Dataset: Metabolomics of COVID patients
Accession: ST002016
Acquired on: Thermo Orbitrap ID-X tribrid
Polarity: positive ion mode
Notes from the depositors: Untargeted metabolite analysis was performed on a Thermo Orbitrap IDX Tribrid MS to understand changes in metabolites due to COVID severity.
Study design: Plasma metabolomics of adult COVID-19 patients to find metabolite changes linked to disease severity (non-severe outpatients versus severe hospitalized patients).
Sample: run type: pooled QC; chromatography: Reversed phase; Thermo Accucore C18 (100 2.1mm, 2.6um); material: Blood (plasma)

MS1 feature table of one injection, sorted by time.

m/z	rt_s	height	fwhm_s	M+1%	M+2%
118.9639	578	9.7e5	9	-	-
122.9749	578	7.3e5	35	-	-
108.9594	578	6.8e5	28	-	-
217.0820	578	5.9e5	15	-	-
88.9534	578	5.6e5	37	-	-
183.0992	578	3.4e5	5	-	-
263.0425	578	3.3e5	4	-	-
131.0856	578	3.0e5	208	-	-
143.9591	578	2.5e5	35	-	-
76.9534	578	2.1e5	34	-	-
183.1016	578	1.6e5	20	-	-
120.9795	579	1.9e6	33	-	-
331.2093	579	8.2e5	10	-	-
121.9873	579	4.6e5	39	-	-
106.9437	579	3.7e5	52	-	-
287.2331	579	3.3e5	5	-	-
271.1654	579	1.7e5	6	-	-
133.0347	580	1.1e6	60	-	-
89.9612	580	7.8e5	15	-	-
309.2273	580	3.9e5	10	17	-
154.9647	580	3.6e5	49	-	-
235.0857	580	2.6e5	9	-	-
201.1486	580	1.7e5	5	-	-
123.9827	580	1.7e5	32	-	-
131.9615	580	9.5e5	65	-	-
119.0190	580	5.2e5	90	-	-
209.1149	580	3.6e5	5	16	-
123.1169	580	1.7e5	5	-	-
169.1224	580	1.6e5	7	-	-
216.9112	581	4.2e5	65	-	-
159.9822	581	2.9e5	15	-	-
103.0061	581	2.5e5	42	-	-
342.2639	581	2.0e5	5	-	-
184.8850	581	1.7e5	53	-	-
312.2171	581	9.1e5	5	14	-
109.0650	581	1.7e5	15	-	-
120.1020	582	4.0e5	107	-	-
102.0093	582	2.6e5	37	-	-
97.0650	583	2.7e5	30	-	-
260.2009	583	1.9e5	4	-	-
